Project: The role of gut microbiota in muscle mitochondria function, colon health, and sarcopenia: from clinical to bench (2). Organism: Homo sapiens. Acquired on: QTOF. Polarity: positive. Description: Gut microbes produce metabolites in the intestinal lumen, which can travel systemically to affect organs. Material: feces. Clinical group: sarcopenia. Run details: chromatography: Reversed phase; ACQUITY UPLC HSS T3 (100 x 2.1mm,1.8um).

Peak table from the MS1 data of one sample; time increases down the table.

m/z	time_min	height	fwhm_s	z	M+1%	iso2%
355.186	4.47	1.7e3	6	1	20	20
787.428	4.48	1.7e3	4	2	73	-
176.102	4.48	1.4e3	3	-	-	-
315.086	4.48	5.2e2	3	-	-	-
220.126	4.49	1.5e3	3	-	-	-
275.109	4.49	1.3e3	3	-	-	-
163.093	4.49	9.5e2	3	-	-	-
792.937	4.49	9.4e2	4	2	87	-
529.313	4.49	8.3e2	4	3	79	-
527.661	4.49	6.3e2	2	-	-	-
162.087	4.49	6.1e2	3	-	-	-
795.414	4.49	5.4e2	5	-	-	-
472.292	4.49	5.2e2	2	-	-	-
530.965	4.49	4.7e2	3	3	80	-
160.991	4.50	8.3e2	3	-	-	-
304.121	4.50	7.8e2	4	-	-	-
282.138	4.50	6.2e2	4	-	-	-
130.159	4.50	4.2e2	15	-	-	-
265.141	4.51	7.0e2	3	-	-	-
306.264	4.51	5.6e2	3	-	-	-
202.017	4.51	5.4e2	2	-	-	-
814.950	4.51	9.0e2	4	2	83	-
225.148	4.51	7.6e2	4	-	-	-
543.988	4.52	1.1e3	4	3	93	-
809.441	4.52	1.1e3	4	2	88	-
545.640	4.52	5.5e2	3	3	72	-
164.071	4.53	1.7e3	3	-	-	-
339.190	4.53	9.8e2	4	-	-	-
699.356	4.53	6.9e2	2	-	-	-
136.076	4.53	5.8e2	2	-	-	-
377.141	4.53	5.5e2	2	-	-	-
817.427	4.53	3.6e2	6	2	89	-
72.938	4.53	2.5e2	3	-	-	-
836.963	4.54	7.4e2	4	2	77	-
542.336	4.54	7.4e2	4	3	90	-
586.362	4.54	5.5e2	7	-	-	-
338.967	4.54	5.0e2	7	-	-	-
127.075	4.54	3.0e2	4	-	-	-
297.167	4.54	2.9e2	5	-	-	-
558.664	4.55	1.4e3	3	3	79	-
557.012	4.55	1.0e3	3	3	82	-
262.981	4.55	4.4e2	8	-	-	-
309.167	4.55	4.1e2	15	-	-	-
371.161	4.55	3.1e2	2	-	-	-
831.454	4.55	9.6e2	4	2	72	-
560.315	4.55	5.6e2	3	3	111	-
367.211	4.55	3.8e2	9	-	-	-
175.028	4.55	3.2e2	3	-	-	-
107.966	4.55	3.2e2	3	-	-	-
262.237	4.55	3.0e2	7	-	-	-
365.193	4.55	3.0e2	8	-	-	-
239.126	4.56	3.0e2	6	-	-	-
573.338	4.57	9.3e2	4	3	100	-
571.688	4.57	7.3e2	6	3	86	-
601.373	4.57	4.0e2	2	-	-	-
237.109	4.57	2.7e2	9	-	-	-
102.969	4.57	2.7e2	9	-	-	-
853.467	4.58	7.4e2	4	2	102	-
325.161	4.58	3.6e2	3	-	-	-
277.141	4.58	2.9e2	11	-	-	-
861.452	4.58	2.6e2	2	-	-	-
184.096	4.59	1.4e3	5	-	-	-
307.163	4.59	5.8e2	5	-	-	-
858.976	4.59	5.4e2	2	2	75	-
574.991	4.59	5.0e2	6	3	94	-
351.190	4.59	4.5e2	5	-	-	-
641.352	4.59	4.1e2	3	-	-	-
95.085	4.59	3.9e2	9	-	-	-
99.044	4.59	3.8e2	9	-	-	-
156.101	4.60	6.0e2	5	-	-	-
226.143	4.60	5.0e2	4	-	-	-
211.133	4.60	4.8e2	12	-	-	-
292.227	4.60	4.1e2	2	-	-	-
91.055	4.60	3.9e2	4	-	-	-
213.148	4.60	3.4e2	8	-	-	-
196.097	4.60	1.4e3	5	-	-	-
175.006	4.60	1.4e3	3	-	-	-
235.027	4.60	1.3e3	3	-	-	-
257.010	4.60	1.1e3	4	-	-	-
667.365	4.60	7.0e2	3	-	-	-
588.014	4.60	5.8e2	8	3	97	-
337.133	4.60	5.4e2	3	-	-	-
321.177	4.60	5.3e2	8	-	-	-
81.070	4.60	4.7e2	14	-	-	-
166.087	4.60	3.9e2	4	-	-	-
257.060	4.60	3.9e2	2	-	-	-
333.041	4.61	1.3e3	2	-	-	-
319.164	4.61	1.2e3	4	-	-	-
770.529	4.61	9.4e2	3	1	55	-
180.102	4.61	7.8e2	6	-	-	-
875.481	4.61	6.3e2	3	2	77	-
361.154	4.61	5.8e2	4	-	-	-
341.147	4.61	5.7e2	2	-	-	-
409.025	4.61	5.6e2	2	-	-	-
381.158	4.61	5.5e2	2	-	-	-
233.048	4.61	5.4e2	2	-	-	-
332.995	4.61	4.9e2	3	-	-	-
589.666	4.61	4.9e2	2	3	92	-
586.696	4.61	4.8e2	6	-	-	-
880.990	4.61	3.5e2	2	2	86	-
343.163	4.61	2.8e2	3	-	-	-
269.137	4.61	2.5e2	4	-	-	-
224.186	4.62	5.8e2	4	-	-	-
468.306	4.62	5.2e2	6	-	-	-
163.006	4.62	4.6e2	3	-	-	-
133.086	4.62	4.4e2	3	-	-	-
151.096	4.63	1.1e3	4	-	-	-
194.117	4.63	1.0e3	4	-	-	-
108.081	4.63	7.0e2	5	-	-	-
245.115	4.63	4.9e2	4	-	-	-
897.494	4.63	4.1e2	4	2	78	-
197.117	4.63	3.6e2	10	-	-	-
373.174	4.63	3.5e2	4	-	-	-
267.157	4.64	4.7e2	9	-	-	-
227.126	4.64	3.9e2	12	-	-	-
83.085	4.64	3.5e2	4	-	-	-
325.200	4.64	3.5e2	7	-	-	-
892.538	4.65	1.4e3	4	2	88	-
895.015	4.65	1.2e3	4	2	76	-
602.689	4.65	6.7e2	5	3	93	-
113.060	4.65	3.5e2	6	-	-	-
197.153	4.65	3.3e2	3	-	-	-
369.202	4.65	6.3e2	4	-	-	-
601.039	4.65	5.3e2	4	3	92	-
369.224	4.65	5.3e2	3	-	-	-
410.157	4.65	4.6e2	4	-	-	-
623.342	4.65	3.6e2	4	-	-	-
391.183	4.65	3.5e2	2	-	-	-
363.177	4.65	3.5e2	3	-	-	-
408.274	4.65	3.1e2	2	-	-	-
615.713	4.66	5.9e2	4	3	92	-
222.111	4.66	4.6e2	3	-	-	-
126.091	4.66	4.5e2	3	-	-	-
281.174	4.66	4.4e2	10	-	-	-
175.028	4.66	3.6e2	5	-	-	-
255.159	4.66	3.5e2	11	-	-	-
199.133	4.66	3.4e2	5	-	-	-
914.551	4.67	8.4e2	4	2	86	-
617.365	4.67	6.6e2	3	3	67	-
917.028	4.67	6.4e2	7	2	103	-
221.116	4.67	5.1e2	9	-	-	-
337.163	4.67	4.9e2	11	-	-	-
632.040	4.67	4.7e2	3	3	73	-
87.044	4.67	4.6e2	10	-	-	-
281.135	4.67	4.5e2	11	-	-	-
332.206	4.67	4.2e2	9	-	-	-
309.205	4.68	5.6e2	11	-	-	-
104.993	4.68	5.1e2	5	-	-	-
349.198	4.68	4.3e2	16	-	-	-
262.981	4.68	3.8e2	3	-	-	-
183.078	4.69	1.4e3	3	-	-	-
205.060	4.69	1.4e3	2	-	-	-
155.047	4.69	8.2e2	2	-	-	-
936.563	4.69	4.4e2	6	2	104	-
338.967	4.69	3.9e2	4	-	-	-
939.041	4.70	3.9e2	6	2	118	-
639.311	4.71	5.0e2	4	-	-	-
317.152	4.72	9.1e2	5	2	48	-
267.121	4.74	4.1e2	2	-	-	-
615.313	4.75	7.5e2	6	-	-	-
591.316	4.76	3.4e2	9	-	-	-
647.340	4.78	9.5e2	6	1	51	-
624.346	4.80	2.4e2	2	-	-	-
663.333	4.80	1.6e3	2	-	-	-
359.132	4.80	1.1e3	3	-	-	-
353.206	4.80	8.7e2	3	-	-	-
196.097	4.80	8.4e2	3	-	-	-
937.499	4.80	7.9e2	2	1	67	-
327.168	4.81	5.3e2	4	-	-	-
303.170	4.81	5.2e2	3	-	-	-
305.185	4.82	1.4e3	4	-	-	-
345.177	4.82	6.1e2	3	-	-	-
102.969	4.82	4.3e2	11	-	-	-
256.169	4.82	4.1e2	4	-	-	-
167.086	4.83	8.4e2	4	-	-	-
306.190	4.83	6.4e2	3	-	-	-
211.133	4.84	1.9e3	3	-	-	-
181.122	4.85	5.4e2	34	-	-	-
281.135	4.85	4.2e2	3	-	-	-
107.966	4.85	2.9e2	6	-	-	-
430.331	4.86	1.1e3	4	-	-	-
199.133	4.86	3.5e2	10	-	-	-
175.028	4.86	3.2e2	4	-	-	-
173.961	4.89	3.4e2	17	-	-	-
450.237	4.90	3.8e2	2	-	-	-
159.992	4.90	3.7e2	4	-	-	-
261.101	4.91	3.8e2	46	-	-	-
314.138	4.92	9.6e2	3	-	-	-
351.190	4.92	5.2e2	5	-	-	-
333.180	4.93	7.6e2	2	-	-	-
94.040	4.93	4.6e2	153	-	-	-
375.189	4.94	4.0e2	3	-	-	-
611.342	4.95	1.6e3	13	1	36	-
229.049	4.95	6.4e2	4	-	-	-
336.253	4.95	5.6e2	6	-	-	-
405.177	4.95	4.6e2	2	-	-	-
357.178	4.96	1.7e3	3	1	21	-
232.094	4.97	6.9e2	4	-	-	-
647.339	4.97	5.0e2	6	-	-	-
591.315	4.98	4.4e2	9	-	-	-
